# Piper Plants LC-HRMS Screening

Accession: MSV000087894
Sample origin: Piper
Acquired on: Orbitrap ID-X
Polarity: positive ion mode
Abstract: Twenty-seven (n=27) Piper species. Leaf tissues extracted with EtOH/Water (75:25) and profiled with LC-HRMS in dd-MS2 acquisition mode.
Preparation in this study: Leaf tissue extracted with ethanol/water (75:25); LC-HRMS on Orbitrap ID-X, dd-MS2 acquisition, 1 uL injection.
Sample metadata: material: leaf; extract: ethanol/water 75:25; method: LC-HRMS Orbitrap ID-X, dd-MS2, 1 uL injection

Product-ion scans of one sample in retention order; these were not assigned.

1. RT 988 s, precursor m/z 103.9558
58.0650: 20
59.0726: 6
60.0807: 100
62.9289: 64

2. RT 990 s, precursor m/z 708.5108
89.0608: 6
133.0879: 4
383.1482: 5
439.2111: 25
495.1477: 3
495.1898: 3
495.2740: 100
551.3378: 37
607.4015: 8

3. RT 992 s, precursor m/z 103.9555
58.0650: 22
60.0806: 100
62.9289: 70
65.9257: 5

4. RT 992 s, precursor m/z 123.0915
53.0385: 1
54.0338: 1
54.0418: 1
55.0541: 4
65.0385: 2
67.0415: 5
67.0541: 2
79.0540: 3
80.0493: 2
80.0574: 5
81.0696: 2
82.0650: 30
95.0489: 1
106.0651: 1
107.0684: 1
108.0681: 2
108.0762: 1
123.0915: 100

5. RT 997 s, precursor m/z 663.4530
327.0775: 4
383.1400: 15
439.2028: 52
495.2650: 100
551.3272: 13

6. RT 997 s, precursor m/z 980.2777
114.0729: 5
149.0449: 74
167.0557: 27
221.0849: 62
225.0436: 56
227.0229: 19
239.0957: 52
268.9786: 13
281.0522: 53
283.0324: 5
285.0108: 50
299.0627: 100
324.9869: 8
326.9700: 6
341.0188: 31
342.9964: 5
344.9761: 32
355.0707: 35
359.0288: 84
400.9849: 5
415.0376: 16
418.9964: 15

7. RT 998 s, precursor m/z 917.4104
459.2190: 5
473.2311: 6
474.2411: 5
519.2396: 12
533.2564: 9
547.2705: 12
561.2861: 18
573.2822: 6
574.2912: 8
575.2984: 10
605.2773: 5
620.2993: 29
621.3058: 25
633.3064: 30
634.3134: 72
635.3163: 15
636.3186: 6
709.3376: 42
741.3405: 8
769.3580: 100
857.3892: 35
917.4099: 84

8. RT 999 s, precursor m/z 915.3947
460.2273: 6
473.2335: 6
519.2417: 6
533.2513: 7
547.2684: 10
561.2857: 14
573.2864: 24
574.2858: 19
575.2661: 15
601.2800: 9
602.2827: 8
603.2577: 6
605.2691: 6
620.2996: 15
621.3062: 21
633.3071: 92
634.3112: 100
635.2877: 8
679.3260: 10
707.3229: 19
739.3468: 23
767.3443: 28

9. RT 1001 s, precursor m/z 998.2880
114.0730: 6
149.0444: 32
167.0550: 14
221.0846: 10
223.0636: 18
225.0428: 22
227.0219: 8
239.0968: 4
268.9784: 28
281.0512: 39
283.0308: 5
285.0097: 100
299.0617: 68
303.0204: 8
324.9860: 10
339.0394: 5
341.0176: 40
342.9957: 6
344.9765: 11
355.0690: 95
359.0279: 89
415.0366: 4

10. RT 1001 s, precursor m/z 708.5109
89.0609: 3
383.1471: 5
439.2112: 24
495.1481: 2
495.1892: 3
495.2741: 100
551.3379: 39
607.4026: 7

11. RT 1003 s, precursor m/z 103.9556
58.0650: 24
60.0806: 100
62.9289: 60
86.9523: 5

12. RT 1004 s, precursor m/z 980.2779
149.0445: 88
167.0553: 37
221.0844: 71
222.0858: 19
225.0430: 49
226.0434: 14
227.0222: 20
239.0946: 43
281.0514: 52
282.0525: 21
285.0100: 39
286.0104: 15
299.0618: 100
300.0627: 49
341.0182: 33
342.0188: 19
344.9761: 29
345.9765: 15
355.0699: 29
356.0693: 16
359.0280: 73
360.0285: 40

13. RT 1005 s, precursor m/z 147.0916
64.9271: 100
79.0541: 3
105.9537: 13
123.9643: 7
147.0918: 10

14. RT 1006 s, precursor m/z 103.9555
58.0654: 24
60.0810: 100
62.9293: 51
90.9337: 4

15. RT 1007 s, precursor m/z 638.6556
282.2804: 3
309.3273: 24
310.3112: 100
327.3375: 21
338.3424: 3

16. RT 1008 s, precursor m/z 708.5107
89.0595: 4
383.1408: 5
439.2032: 27
495.2653: 100
551.3271: 41
607.3900: 7

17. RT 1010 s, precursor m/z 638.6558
282.2799: 2
309.3271: 24
310.3112: 100
327.3375: 22

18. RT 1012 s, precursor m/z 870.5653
459.2182: 54
460.2259: 27
461.2334: 5
487.2145: 3
491.2423: 6
492.2520: 19
503.2436: 8
505.2239: 9
516.2517: 9
517.2199: 4
519.2388: 64
520.2483: 17
531.2388: 81
532.2452: 11
533.2545: 69
548.2830: 4
559.2325: 6
560.2420: 11
577.2430: 9
591.2603: 43
592.2678: 100
593.2742: 4

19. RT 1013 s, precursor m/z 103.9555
58.0650: 20
60.0806: 100
62.9289: 52
79.1085: 5

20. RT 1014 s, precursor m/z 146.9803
64.9271: 100
79.0541: 3
105.9537: 12
123.9643: 6

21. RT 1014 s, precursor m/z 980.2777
114.0735: 4
149.0449: 73
167.0556: 23
221.0848: 59
225.0433: 50
227.0225: 18
239.0955: 46
268.9785: 11
281.0518: 50
283.0310: 5
285.0104: 41
299.0623: 100
324.9873: 9
326.9662: 5
341.0181: 39
342.9977: 5
344.9764: 35
355.0699: 41
359.0284: 90
400.9842: 6
415.0368: 13
418.9959: 14

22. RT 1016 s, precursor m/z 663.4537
327.0778: 3
383.1406: 15
439.2030: 51
495.2652: 100
551.3271: 13
663.4631: 3

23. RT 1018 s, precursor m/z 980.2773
114.0733: 5
149.0448: 70
167.0556: 25
221.0846: 61
225.0432: 48
227.0225: 16
239.0952: 45
268.9785: 15
281.0516: 49
283.0307: 5
285.0100: 44
299.0620: 100
303.0203: 5
324.9863: 11
341.0180: 34
342.9966: 8
344.9761: 36
355.0694: 37
359.0280: 95
400.9849: 5
415.0359: 15
418.9944: 13

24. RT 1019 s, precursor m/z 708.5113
383.1474: 5
439.2113: 24
495.1476: 2
495.1888: 3
495.2742: 100
551.3380: 39
607.4012: 7

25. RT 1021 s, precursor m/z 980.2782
149.0449: 81
167.0555: 34
221.0848: 62
222.0859: 21
225.0433: 53
226.0435: 14
227.0224: 17
239.0953: 51
240.0958: 15
268.9788: 14
281.0516: 52
282.0524: 23
285.0100: 45
299.0620: 100
300.0624: 37
341.0176: 34
342.0182: 18
344.9761: 36
355.0695: 35
356.0702: 18
359.0281: 81
360.0282: 42

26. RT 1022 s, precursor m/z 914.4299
119.0853: 100
215.0486: 4
223.0523: 7
226.9873: 15
263.0833: 17
277.1602: 5
315.1163: 2
341.1305: 16
359.1438: 2
380.2137: 3
381.1629: 5
395.2383: 6
437.0877: 2
479.1408: 5
515.1370: 3
539.1755: 12
555.1697: 9
557.1816: 4
595.1956: 2
633.2166: 8
673.2458: 8
869.3734: 9

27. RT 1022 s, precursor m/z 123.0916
53.0388: 2
54.0421: 1
55.0545: 4
56.0496: 1
65.0388: 2
67.0419: 5
67.0546: 2
79.0546: 4
80.0498: 2
80.0579: 8
81.0703: 2
82.0655: 30
106.0659: 1
107.0693: 1
108.0686: 2
108.0769: 3
123.0923: 100

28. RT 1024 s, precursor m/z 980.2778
114.0732: 4
149.0447: 76
167.0553: 22
221.0845: 63
225.0430: 43
227.0222: 15
229.0011: 3
239.0949: 39
268.9781: 13
281.0513: 52
283.0301: 5
285.0097: 46
299.0617: 100
324.9862: 10
341.0176: 34
342.9957: 6
344.9753: 30
355.0693: 37
359.0277: 83
400.9833: 7
415.0358: 16
418.9954: 15

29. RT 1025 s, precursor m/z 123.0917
53.0385: 2
54.0418: 1
55.0542: 4
65.0385: 2
67.0416: 5
67.0541: 2
79.0541: 5
80.0493: 2
80.0575: 7
81.0697: 2
82.0650: 31
106.0655: 1
107.0688: 1
108.0683: 2
108.0763: 3
123.0916: 100

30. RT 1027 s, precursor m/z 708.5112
383.1509: 5
439.2141: 24
495.1521: 3
495.1895: 5
495.2777: 100
551.3416: 38
607.4058: 6

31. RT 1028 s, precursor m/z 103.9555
58.0651: 20
60.0807: 100
62.9290: 38
83.9485: 5

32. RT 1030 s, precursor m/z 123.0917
53.0388: 1
54.0422: 1
55.0545: 4
65.0388: 2
67.0419: 5
67.0545: 2
79.0546: 5
80.0497: 2
80.0579: 7
81.0702: 2
82.0655: 30
106.0657: 1
107.0687: 1
108.0686: 2
108.0769: 3
123.0923: 100

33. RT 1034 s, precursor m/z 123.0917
53.0389: 2
54.0421: 1
55.0545: 6
65.0388: 2
67.0419: 4
67.0545: 3
79.0546: 4
80.0498: 3
80.0579: 7
81.0701: 2
82.0655: 34
106.0657: 1
107.0685: 1
108.0688: 2
108.0769: 3
123.0923: 100

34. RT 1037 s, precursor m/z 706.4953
362.8601: 4
383.1472: 6
439.2115: 27
495.2741: 100
551.3387: 37
607.3983: 10

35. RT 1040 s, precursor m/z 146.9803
64.9270: 100
79.0540: 4
105.9536: 13
123.9642: 7

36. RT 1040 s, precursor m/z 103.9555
58.0651: 18
59.0730: 7
60.0807: 100
62.9289: 35

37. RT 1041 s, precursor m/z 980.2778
149.0449: 72
167.0555: 24
221.0846: 63
225.0432: 54
227.0221: 14
229.0011: 4
239.0950: 41
268.9786: 12
281.0514: 48
283.0300: 5
285.0100: 43
299.0618: 100
324.9863: 11
326.9681: 4
341.0175: 34
342.9973: 6
344.9757: 33
355.0689: 39
359.0278: 87
400.9847: 6
415.0359: 15
418.9947: 11

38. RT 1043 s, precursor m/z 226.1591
57.9347: 13
58.9425: 8
75.9451: 15
79.0541: 4
81.0692: 4
84.9455: 11
98.9611: 93
99.9689: 83
106.0646: 4
114.9561: 30
115.9639: 30
116.9717: 66
117.9796: 100
119.0858: 4
124.0755: 9
126.9671: 9
127.9748: 5
132.9667: 4
138.0911: 4
139.9879: 17
140.9952: 9
226.1596: 63

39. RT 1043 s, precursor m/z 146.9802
64.9271: 100
79.0540: 4
105.9537: 12
123.9642: 7

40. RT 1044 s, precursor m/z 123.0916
53.0384: 2
55.0541: 5
65.0384: 2
67.0415: 6
67.0540: 3
77.0383: 1
79.0540: 5
80.0491: 2
80.0574: 8
81.0696: 2
82.0649: 33
106.0651: 1
107.0684: 1
108.0680: 2
108.0762: 3
123.0915: 100

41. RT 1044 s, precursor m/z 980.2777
149.0448: 99
167.0555: 35
221.0846: 77
222.0854: 23
225.0432: 66
226.0439: 16
227.0223: 19
239.0952: 58
281.0518: 56
282.0522: 23
285.0102: 53
286.0107: 18
299.0620: 100
300.0627: 44
341.0181: 39
342.0182: 22
344.9766: 34
345.9764: 16
355.0697: 36
356.0700: 21
359.0282: 89
360.0284: 47

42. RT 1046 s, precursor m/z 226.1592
57.9352: 14
58.9430: 10
74.9379: 5
75.9457: 12
79.0546: 8
81.0704: 5
84.9461: 10
98.9618: 100
99.9697: 73
102.9568: 4
114.9569: 32
115.9647: 30
116.9726: 71
117.9804: 99
119.0864: 4
124.0764: 7
126.9680: 10
127.9757: 7
139.9889: 21
140.9968: 10
143.9596: 3
226.1610: 67

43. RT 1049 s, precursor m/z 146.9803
64.9271: 100
79.0541: 4
105.9537: 13
123.9643: 7

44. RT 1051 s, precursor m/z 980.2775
149.0449: 100
167.0555: 34
221.0846: 69
222.0856: 18
225.0430: 57
239.0949: 54
281.0514: 52
282.0522: 18
283.0482: 15
285.0100: 45
286.0100: 15
299.0619: 98
300.0627: 36
301.0599: 28
341.0171: 33
342.0172: 17
344.9764: 31
355.0695: 29
356.0705: 15
359.0280: 73
360.0275: 34
361.0260: 37

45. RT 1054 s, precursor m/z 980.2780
149.0448: 71
167.0554: 26
221.0846: 61
225.0431: 50
227.0222: 15
239.0950: 44
268.9787: 13
281.0515: 51
283.0304: 6
285.0100: 45
299.0619: 100
303.0204: 4
324.9861: 10
326.9666: 4
341.0175: 38
342.9969: 6
344.9759: 36
355.0694: 35
359.0280: 88
400.9848: 6
415.0368: 15
418.9953: 14

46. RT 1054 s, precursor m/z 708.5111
89.0613: 3
383.1495: 5
439.2140: 25
495.1515: 3
495.1900: 5
495.2777: 100
551.3415: 41
607.4058: 8

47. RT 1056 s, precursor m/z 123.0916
53.0385: 2
54.0419: 1
55.0541: 4
65.0383: 2
67.0414: 5
67.0540: 3
79.0539: 5
80.0492: 3
80.0573: 8
81.0698: 2
82.0649: 31
106.0646: 1
107.0682: 1
108.0679: 1
108.0762: 3
123.0914: 100

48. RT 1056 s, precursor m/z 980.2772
149.0444: 87
167.0551: 29
221.0845: 63
222.0853: 16
225.0430: 53
226.0433: 14
227.0222: 16
239.0948: 47
240.0954: 16
281.0515: 52
282.0521: 22
285.0099: 42
286.0102: 17
299.0620: 100
300.0626: 39
341.0177: 30
342.0182: 17
344.9761: 31
355.0695: 31
356.0702: 18
359.0281: 81
360.0284: 41

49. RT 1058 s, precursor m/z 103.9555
58.0654: 22
60.0810: 100
62.9294: 24
97.1264: 5

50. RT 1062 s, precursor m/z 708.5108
383.1472: 4
439.2108: 24
495.1484: 2
495.1880: 3
495.2737: 100
551.3372: 38
607.4017: 7

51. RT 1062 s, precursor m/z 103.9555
58.0649: 27
59.0726: 7
60.0806: 100
62.9288: 37

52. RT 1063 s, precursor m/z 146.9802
64.9271: 100
79.0540: 4
105.9536: 12
123.9642: 6

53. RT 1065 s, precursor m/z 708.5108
383.1473: 5
439.2109: 24
495.1492: 2
495.1880: 3
495.2737: 100
551.3376: 39
607.4010: 7

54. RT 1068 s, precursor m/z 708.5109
383.1476: 5
439.2108: 26
495.1488: 3
495.1883: 3
495.2739: 100
551.3378: 40
607.4014: 7

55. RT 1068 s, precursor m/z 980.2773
149.0448: 96
167.0555: 35
221.0848: 67
222.0856: 17
225.0434: 65
226.0438: 17
239.0953: 54
281.0519: 53
282.0525: 17
285.0104: 43
299.0623: 100
300.0632: 34
301.0609: 28
341.0182: 31
343.0143: 17
344.9770: 30
346.9747: 15
355.0699: 30
357.0690: 16
359.0288: 72
360.0291: 39
361.0266: 38

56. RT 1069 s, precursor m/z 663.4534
327.0781: 4
383.1408: 15
439.2033: 49
495.2656: 100
551.3279: 12

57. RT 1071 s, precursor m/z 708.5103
383.1476: 4
439.2111: 25
495.1488: 3
495.1884: 3
495.2739: 100
551.3377: 37
607.4012: 6

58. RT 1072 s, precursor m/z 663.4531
327.0780: 4
383.1404: 15
439.2030: 50
495.2653: 100
551.3276: 13

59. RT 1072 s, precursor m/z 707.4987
383.1473: 4
384.1507: 4
439.2108: 16
440.2143: 24
495.2739: 51
496.1880: 3
496.2776: 100
551.3378: 13
552.3414: 40
608.4046: 6

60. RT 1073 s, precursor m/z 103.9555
58.0651: 24
60.0806: 100
62.9289: 34
